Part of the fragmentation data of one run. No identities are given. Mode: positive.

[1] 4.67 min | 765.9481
m/z	rel. int.
337.251	9
462.265	100
463.268	32
464.277	21
465.275	7
480.275	100
481.279	15
482.282	10
498.285	79
499.289	19
500.291	13
516.293	47
517.297	8
518.305	6

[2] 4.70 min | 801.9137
m/z	rel. int.
229.156	8
337.239	9
462.263	100
463.266	26
464.271	11
480.279	69
481.278	15
482.280	9
498.282	40
499.289	12
516.294	39
517.302	18
533.321	8
538.285	10

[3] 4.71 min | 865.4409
m/z	rel. int.
256.126	25
280.163	22
295.139	20
298.176	29
337.248	21
394.210	19
436.220	100
437.219	25
454.233	24
462.265	58
463.271	15
535.287	88
536.289	32
610.323	26

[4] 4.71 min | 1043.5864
m/z	rel. int.
462.261	31
480.271	28
481.272	8
498.287	46
499.288	16
516.296	56
517.299	16
533.320	49
534.322	12
538.276	18
1031.590	100
1032.596	54
1033.587	28
1034.600	10

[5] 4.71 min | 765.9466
m/z	rel. int.
337.255	6
462.267	100
463.269	20
464.277	24
465.278	12
480.276	48
481.279	19
482.287	10
498.289	52
499.289	23
500.290	4
501.298	4
516.297	28
517.306	9

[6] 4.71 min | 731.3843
m/z	rel. int.
86.104	4
155.088	4
187.105	6
219.088	5
263.087	5
263.139	100
264.141	20
462.265	14
463.271	6
480.270	6
530.275	4
557.282	4
573.221	5
658.332	5

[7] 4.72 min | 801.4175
m/z	rel. int.
337.250	13
462.266	100
463.275	17
464.274	12
480.275	60
481.275	27
498.288	55
499.291	22
516.297	32
517.305	19
520.277	9
533.320	14
534.309	10
538.278	21

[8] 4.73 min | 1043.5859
m/z	rel. int.
462.265	37
480.277	37
481.275	21
498.289	60
499.290	21
516.300	87
517.302	21
533.325	57
534.324	11
538.280	21
539.277	12
1031.591	100
1032.589	58
1033.597	28

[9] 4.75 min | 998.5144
m/z	rel. int.
337.248	11
462.264	100
463.271	29
464.274	15
465.290	4
480.274	76
481.280	21
482.273	11
498.283	42
499.292	9
500.280	5
516.296	18
517.296	7
538.276	3

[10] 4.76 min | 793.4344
m/z	rel. int.
263.139	16
316.168	18
337.250	16
462.260	74
463.268	33
480.282	60
481.281	27
498.285	70
499.303	14
516.298	44
533.319	19
534.321	13
538.277	100
539.284	28

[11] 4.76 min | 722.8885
m/z	rel. int.
187.076	53
226.115	15
227.146	13
244.134	14
254.151	17
272.164	19
300.154	100
301.163	13
462.269	30
463.270	13
481.276	15
573.330	32
573.814	16
722.897	16

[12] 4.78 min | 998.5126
m/z	rel. int.
307.190	5
337.258	13
462.263	100
463.268	29
464.270	11
480.275	81
481.283	20
482.272	7
488.248	5
498.284	42
499.285	17
500.301	6
516.296	26
517.297	11

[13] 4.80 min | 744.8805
m/z	rel. int.
130.054	18
147.078	100
148.078	11
185.165	9
213.163	13
215.139	17
243.135	9
260.161	58
261.161	12
337.250	7
342.182	8
462.266	11
488.248	59
489.255	11

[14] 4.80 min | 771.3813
m/z	rel. int.
180.102	36
303.170	44
304.171	11
305.183	9
337.250	25
338.256	7
356.132	32
462.265	100
463.269	23
464.267	10
480.275	30
481.216	9
481.283	9
498.289	22

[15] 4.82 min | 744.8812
m/z	rel. int.
130.054	14
147.079	100
185.167	18
213.161	9
215.139	36
229.096	5
243.129	7
260.161	65
262.159	6
342.183	6
462.261	6
488.256	71
489.258	16
744.875	5

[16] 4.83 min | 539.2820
m/z	rel. int.
120.084	5
129.106	5
148.007	100
149.008	4
337.250	7
359.237	5
395.255	23
413.265	30
414.264	7
484.244	28
485.251	9
486.254	6
502.259	14
520.271	7

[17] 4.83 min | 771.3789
m/z	rel. int.
180.103	13
303.168	24
304.175	4
319.241	5
337.251	19
338.254	8
356.131	16
462.267	100
463.268	18
464.270	5
480.276	34
481.280	6
498.288	14
516.297	5

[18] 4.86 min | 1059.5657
m/z	rel. int.
462.267	82
463.263	19
464.271	21
480.273	52
481.284	15
498.286	64
499.291	24
516.297	100
517.303	21
533.326	42
538.280	50
540.280	16
1031.597	32
1053.579	22

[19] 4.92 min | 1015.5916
m/z	rel. int.
337.252	12
462.264	100
463.269	33
464.279	22
465.290	6
478.262	6
480.272	64
481.279	23
482.278	8
496.279	5
498.284	54
499.293	18
500.284	7
516.296	24

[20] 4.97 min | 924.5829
m/z	rel. int.
337.246	7
462.265	45
463.268	10
464.271	4
480.274	25
481.271	6
498.286	16
499.289	6
516.297	7
922.008	100
923.011	20

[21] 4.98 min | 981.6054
m/z	rel. int.
227.144	14
337.246	17
412.285	27
430.293	43
448.296	13
462.266	100
463.271	24
464.276	21
466.203	19
466.317	35
467.321	13
480.278	59
498.287	41
516.298	23

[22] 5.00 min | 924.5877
m/z	rel. int.
462.267	19
463.273	4
480.278	9
481.281	3
498.289	6
516.298	6
922.009	100
923.012	25

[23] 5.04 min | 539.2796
m/z	rel. int.
148.006	100
149.006	5
337.249	8
359.229	5
377.246	9
395.254	20
396.256	11
413.265	22
414.267	8
484.248	32
485.250	9
502.256	20
503.256	6
520.266	9

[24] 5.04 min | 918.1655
m/z	rel. int.
215.141	15
219.128	16
301.152	21
336.158	15
339.267	18
402.196	16
462.266	100
463.270	21
464.269	20
471.252	16
480.275	35
496.274	17
498.301	25
522.281	27

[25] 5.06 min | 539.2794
m/z	rel. int.
148.005	100
150.000	7
337.259	5
338.254	4
359.229	6
395.256	24
396.256	5
413.265	35
414.266	11
484.247	28
485.252	15
502.256	24
503.260	8
520.267	9

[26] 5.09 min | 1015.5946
m/z	rel. int.
337.251	7
462.265	100
463.268	24
464.278	62
465.283	15
480.274	85
481.278	21
482.289	27
498.285	98
499.286	32
500.293	18
516.297	44
517.300	15
1015.599	13

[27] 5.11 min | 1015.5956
m/z	rel. int.
462.265	100
463.267	28
464.279	89
465.281	21
480.277	87
481.280	31
482.289	45
483.293	12
498.286	92
499.291	28
500.296	22
516.298	55
517.301	22
1015.602	11

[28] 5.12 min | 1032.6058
m/z	rel. int.
462.263	100
463.266	24
464.280	40
480.274	83
481.285	18
482.288	22
498.286	96
499.290	27
500.302	27
516.295	76
517.298	21
522.286	13
538.283	18
1015.588	12

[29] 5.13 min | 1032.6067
m/z	rel. int.
462.265	88
463.268	20
464.278	32
465.281	13
480.275	78
481.279	23
482.292	33
498.286	100
499.289	27
500.301	20
516.298	69
517.300	24
533.320	15
538.276	18

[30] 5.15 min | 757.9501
m/z	rel. int.
462.265	68
463.263	9
464.281	100
465.286	34
480.274	33
481.276	14
482.291	49
483.291	9
498.294	30
500.300	33
501.298	11
516.287	23
517.302	13
522.290	8

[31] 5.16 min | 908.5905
m/z	rel. int.
462.271	4
464.282	100
465.284	28
466.281	5
480.276	6
481.282	4
482.290	24
483.294	8
484.301	5
500.306	21
501.306	5

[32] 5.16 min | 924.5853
m/z	rel. int.
337.249	4
462.266	28
463.271	10
464.277	9
480.275	14
481.274	5
482.286	7
498.285	8
499.287	3
500.299	5
516.288	3
922.011	100
923.014	24

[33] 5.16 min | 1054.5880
m/z	rel. int.
462.268	20
464.282	48
465.287	19
481.274	15
482.289	16
498.286	32
500.303	22
516.294	21
520.272	15
522.279	61
538.278	100
539.281	22
1037.575	24
1038.578	19

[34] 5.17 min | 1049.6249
m/z	rel. int.
462.263	73
464.282	100
465.285	31
480.277	62
481.278	28
482.288	73
498.287	91
500.301	74
501.306	32
516.296	84
522.290	49
533.321	43
538.282	71
1037.566	26

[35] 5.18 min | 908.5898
m/z	rel. int.
126.027	3
129.103	4
337.256	3
462.266	3
464.207	3
464.282	100
465.284	30
466.280	13
480.274	4
482.291	32
483.296	8
500.305	28
501.304	8
569.271	4

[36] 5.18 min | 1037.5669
m/z	rel. int.
464.281	48
480.280	23
482.295	43
498.290	41
500.303	100
501.304	44
517.307	34
522.286	82
523.286	23
533.328	28
538.282	38
1021.593	30
1022.603	25
1037.577	44

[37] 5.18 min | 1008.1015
m/z	rel. int.
464.284	35
465.286	15
482.297	40
483.300	15
498.291	15
500.301	100
501.306	57
502.309	20
516.294	19
517.301	12
522.287	16
523.299	9
999.605	38
1000.613	33

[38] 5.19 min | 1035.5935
m/z	rel. int.
462.267	25
464.279	36
498.288	56
500.300	100
501.303	35
516.295	83
517.307	29
522.283	40
533.325	31
538.283	40
999.606	31
1015.599	48
1016.592	31
1032.589	30

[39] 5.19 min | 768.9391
m/z	rel. int.
462.269	14
464.283	100
465.285	37
466.278	11
480.277	23
481.287	13
482.289	31
498.287	18
500.301	43
501.316	9
516.299	10
522.283	40
538.280	27
539.286	12

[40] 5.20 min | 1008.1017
m/z	rel. int.
462.257	11
464.286	69
465.282	19
482.290	39
483.300	22
498.294	21
500.300	100
501.306	41
502.299	11
516.298	25
522.280	17
999.601	34
1000.609	33
1001.620	13

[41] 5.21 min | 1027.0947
m/z	rel. int.
464.283	72
465.287	24
480.273	26
482.296	23
498.282	29
500.301	100
501.306	30
516.298	37
522.284	27
523.289	15
538.273	13
999.593	16
1000.604	26
1015.592	19

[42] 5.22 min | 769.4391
m/z	rel. int.
462.272	24
464.282	100
465.285	34
480.269	28
481.281	13
482.291	34
483.302	14
498.284	11
500.297	44
516.294	12
522.288	28
523.285	13
538.280	35
539.286	11

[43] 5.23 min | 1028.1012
m/z	rel. int.
462.265	25
464.277	55
465.277	19
480.276	22
482.298	32
498.288	55
500.299	100
501.302	35
516.301	51
517.292	20
522.284	29
533.327	19
1015.600	24
1016.607	36

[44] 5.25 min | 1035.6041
m/z	rel. int.
464.284	31
480.277	28
482.292	35
498.282	33
500.299	100
501.309	41
516.296	66
517.314	25
522.289	27
533.322	39
999.592	25
1015.596	59
1016.614	31
1021.583	26

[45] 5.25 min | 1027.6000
m/z	rel. int.
462.268	22
464.281	56
482.290	38
498.284	40
500.304	100
516.299	48
517.309	18
522.285	33
533.326	19
999.596	26
1000.607	31
1015.594	37
1016.592	18
1022.592	18

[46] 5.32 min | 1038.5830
m/z	rel. int.
462.264	35
464.276	43
465.287	22
480.277	19
482.294	19
498.286	16
500.301	30
501.305	17
516.288	19
520.268	14
522.283	100
523.288	24
538.277	95
539.279	31

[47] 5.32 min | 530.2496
m/z	rel. int.
126.026	11
159.119	8
199.149	9
201.166	5
208.065	18
209.136	6
213.163	14
227.146	12
227.177	7
319.243	11
337.250	53
399.328	8
462.265	100
480.274	8

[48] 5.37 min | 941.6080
m/z	rel. int.
355.263	11
373.270	11
462.265	38
463.266	13
480.275	41
481.280	20
497.291	14
498.289	71
499.292	18
516.298	100
517.301	29
533.326	53
534.331	11
538.276	11

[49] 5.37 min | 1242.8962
m/z	rel. int.
355.258	6
373.273	18
374.277	4
426.320	100
427.324	23
428.326	5
799.578	4
817.583	92
818.585	50
819.587	14
834.609	49
835.614	24
836.614	8
839.560	4

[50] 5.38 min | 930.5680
m/z	rel. int.
373.272	10
462.263	12
463.271	7
464.277	18
465.282	10
466.285	9
480.282	8
482.283	10
483.274	10
500.306	16
501.303	10
504.269	15
522.285	100
523.289	25

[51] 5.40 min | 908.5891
m/z	rel. int.
373.273	4
464.280	100
465.282	28
466.286	9
482.293	30
483.292	10
500.302	40
501.307	10
502.309	3

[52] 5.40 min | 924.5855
m/z	rel. int.
462.265	53
463.270	15
464.276	18
465.282	6
480.274	40
481.276	13
482.289	12
498.287	28
499.291	11
500.298	11
516.297	21
517.296	8
922.011	100
923.016	23

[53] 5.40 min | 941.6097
m/z	rel. int.
373.271	11
462.260	51
463.267	24
464.258	13
480.282	43
481.278	11
498.287	100
499.289	24
516.296	100
517.298	33
518.309	20
533.323	64
534.330	17
538.278	21

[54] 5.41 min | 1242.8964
m/z	rel. int.
302.101	6
355.256	6
373.269	21
426.320	100
427.322	20
498.294	5
500.294	5
522.287	5
523.290	6
817.583	64
818.584	29
819.573	7
834.615	33
835.608	18

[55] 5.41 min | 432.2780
m/z	rel. int.
99.088	20
122.076	19
129.062	17
129.107	21
130.076	18
145.104	23
175.120	19
185.135	16
199.144	15
213.151	16
216.058	16
243.211	17
249.097	20
432.274	100

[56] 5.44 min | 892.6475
m/z	rel. int.
129.105	10
159.091	8
279.132	18
355.261	8
373.275	9
413.309	19
431.315	53
432.318	30
449.325	9
464.280	15
484.367	100
485.367	24
486.376	8
489.313	12

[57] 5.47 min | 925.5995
m/z	rel. int.
464.282	3
480.269	7
498.287	5
499.283	6
500.298	6
501.302	3
516.301	11
517.307	4
908.581	4
921.914	4
922.012	100
923.012	33
924.018	6

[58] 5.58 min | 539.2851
m/z	rel. int.
104.112	9
148.007	100
184.075	15
337.257	8
359.249	8
395.246	13
396.260	8
413.267	15
414.276	6
484.238	15
485.252	9
486.263	10
502.252	18
520.270	22

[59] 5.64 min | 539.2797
m/z	rel. int.
125.003	6
137.059	8
148.006	100
184.076	21
295.198	7
319.236	10
337.248	9
413.273	13
468.336	7
484.248	24
485.252	17
502.260	15
504.274	8
520.244	7

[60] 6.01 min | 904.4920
m/z	rel. int.
104.110	12
431.216	14
432.218	4
490.289	100
491.291	21
492.295	3

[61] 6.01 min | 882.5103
m/z	rel. int.
104.112	9
184.074	22
437.188	4
468.307	100
469.312	25
470.315	4

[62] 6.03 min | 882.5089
m/z	rel. int.
104.109	16
184.050	3
184.076	9
186.122	6
315.112	4
326.163	5
437.191	16
464.281	3
468.306	100
469.312	25
470.313	5
471.308	8
490.288	6
564.298	7

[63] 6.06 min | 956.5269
m/z	rel. int.
104.113	17
146.980	5
184.074	38
335.255	4
437.183	5
476.274	4
481.231	25
498.247	4
505.271	4
540.305	100
541.306	21
542.320	28
543.329	7
564.306	5

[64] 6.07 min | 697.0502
m/z	rel. int.
86.102	33
201.087	12
215.137	25
242.149	44
243.131	30
246.156	15
317.187	13
485.276	12
488.259	100
489.264	21
559.293	67
560.300	18
672.377	34
673.382	14

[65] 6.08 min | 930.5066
m/z	rel. int.
104.111	12
146.984	3
184.073	22
437.193	3
457.233	11
458.224	4
516.303	67
517.313	19
518.322	100
519.328	12
520.322	3
540.306	15

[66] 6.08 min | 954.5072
m/z	rel. int.
104.111	20
184.072	5
481.234	8
516.294	3
540.304	100
541.306	27
542.312	8

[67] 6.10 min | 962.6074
m/z	rel. int.
104.111	19
184.074	5
481.228	14
482.229	8
516.312	4
518.320	4
540.306	100
541.307	35
542.316	15
543.307	4

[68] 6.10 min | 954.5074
m/z	rel. int.
104.110	20
128.060	4
184.075	15
481.224	16
518.324	11
528.314	5
540.300	100
541.308	26
542.233	4
542.270	4
542.324	27
543.333	13
564.303	15
565.299	5

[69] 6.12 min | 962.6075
m/z	rel. int.
104.110	23
311.263	5
476.298	6
481.227	17
506.239	5
507.314	5
512.348	5
516.305	8
518.317	9
540.307	100
541.306	25
542.327	25
543.325	17
564.307	7

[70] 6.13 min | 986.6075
m/z	rel. int.
104.111	13
184.075	7
229.059	7
232.125	7
452.280	20
474.260	15
494.311	8
505.225	21
518.330	17
540.302	29
544.271	7
564.301	100
565.311	47
566.311	11

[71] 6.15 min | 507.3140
m/z	rel. int.
104.113	19
125.007	5
145.100	5
146.984	8
159.085	6
162.027	8
178.004	6
184.077	100
185.078	5
208.175	7
258.104	5
379.252	21
400.208	5
507.314	16

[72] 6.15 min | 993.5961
m/z	rel. int.
104.109	15
184.075	29
474.272	16
494.326	100
495.319	32
496.318	16
516.305	72
517.304	21
518.327	17
540.304	46
541.305	18
542.321	33
543.329	17
564.300	17

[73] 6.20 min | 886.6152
m/z	rel. int.
104.111	19
184.076	20
457.221	3
476.303	5
494.321	100
495.324	25
496.329	7
516.307	15
518.298	3

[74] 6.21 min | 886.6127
m/z	rel. int.
104.112	22
184.074	28
303.176	5
339.247	5
415.213	8
445.229	6
457.239	25
494.263	8
494.321	100
495.325	39
496.339	9
516.304	65
517.305	14
518.330	5

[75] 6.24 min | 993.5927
m/z	rel. int.
104.110	6
184.076	6
337.271	16
338.275	6
457.233	10
478.289	19
479.295	7
494.322	41
495.324	9
516.304	100
517.309	18
518.322	21
519.320	8
522.265	4

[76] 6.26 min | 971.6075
m/z	rel. int.
104.110	4
184.075	13
337.269	3
494.322	100
495.323	28
496.336	4
516.313	3

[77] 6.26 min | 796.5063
m/z	rel. int.
104.111	37
184.069	6
337.270	5
457.229	40
458.230	13
516.302	100
517.314	21
518.309	4
542.322	4

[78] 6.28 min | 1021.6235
m/z	rel. int.
184.074	56
185.079	4
504.305	5
520.338	100
521.342	27
522.345	5
542.321	12
543.325	4

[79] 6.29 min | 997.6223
m/z	rel. int.
104.111	4
184.074	65
185.078	3
482.322	20
483.322	4
494.321	9
495.328	3
520.337	100
521.340	26
522.345	3
542.318	4

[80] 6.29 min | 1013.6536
m/z	rel. int.
86.102	4
184.074	100
185.076	9
482.333	4
483.248	4
494.322	71
495.323	22
496.325	5
520.336	85
521.343	20
522.344	4
542.321	21
623.430	4
1013.662	20

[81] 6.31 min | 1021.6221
m/z	rel. int.
184.074	95
185.077	4
482.322	4
520.337	33
521.341	12
542.320	26
543.323	10
544.337	100
545.341	33
546.341	6

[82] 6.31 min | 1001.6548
m/z	rel. int.
184.074	84
185.077	6
385.274	9
478.294	6
482.321	7
520.337	100
521.342	46
522.346	12
526.285	5
1001.667	3

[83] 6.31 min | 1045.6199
m/z	rel. int.
184.074	100
185.077	7
520.337	39
521.340	21
522.344	7
542.322	15
543.323	4
544.334	30
545.340	10
566.319	28
567.321	11
568.338	69
569.341	19
570.336	4

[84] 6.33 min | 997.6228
m/z	rel. int.
184.074	54
185.078	3
478.293	3
500.272	4
520.337	100
521.341	30
522.344	5

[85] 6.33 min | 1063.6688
m/z	rel. int.
184.074	100
520.337	50
521.338	15
542.319	22
543.321	6
544.340	48
545.337	18
566.319	7
568.341	7
590.318	13
591.321	3
1063.679	21

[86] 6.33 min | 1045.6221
m/z	rel. int.
184.074	92
185.076	6
478.298	4
520.338	13
521.345	5
542.321	7
544.338	16
545.343	6
566.320	23
567.324	5
568.338	100
569.342	31
570.344	5

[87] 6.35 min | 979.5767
m/z	rel. int.
337.273	24
338.277	7
361.271	27
362.276	8
460.280	12
461.284	4
478.291	73
479.295	15
484.280	14
485.283	5
500.274	16
502.291	100
503.293	23
504.299	5

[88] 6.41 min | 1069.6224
m/z	rel. int.
104.111	22
184.075	33
520.339	50
521.340	41
522.345	21
542.321	27
544.339	100
545.340	56
546.345	25
566.319	12
568.337	44
569.341	17
1065.680	14
1066.687	12

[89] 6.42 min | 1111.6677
m/z	rel. int.
104.112	23
184.075	13
520.339	27
542.317	46
543.324	17
544.338	100
545.343	26
566.321	23
568.339	80
569.341	32
590.321	35
591.328	11
1109.659	14
1111.670	18

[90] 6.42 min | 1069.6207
m/z	rel. int.
104.112	17
184.075	17
520.340	51
521.340	33
522.345	22
542.319	35
543.323	20
544.337	100
545.341	42
546.347	18
566.327	14
568.336	49
569.339	15
1065.682	12

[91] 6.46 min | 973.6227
m/z	rel. int.
104.112	6
184.074	73
313.268	3
496.339	84
497.340	21
498.342	5
518.319	16
519.324	4
520.338	100
521.341	28
522.347	4

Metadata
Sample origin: Mus musculus
Instrument: maXis 4G
Study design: Mice were gavaged with vehicle or bile acids (glycocholic, taurocholic, a mix of novel phenylalanocholic, leucocholic and tyrosocholic acids, and PLT). Feces, blood and gut and liver tissues were sampled to follow bile acid metabolism and distribution.
Extract: methanol-water (7:3)
Material: duodenum
Treatment: taurocholic acid gavage
Data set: Bile acids gavage experiment
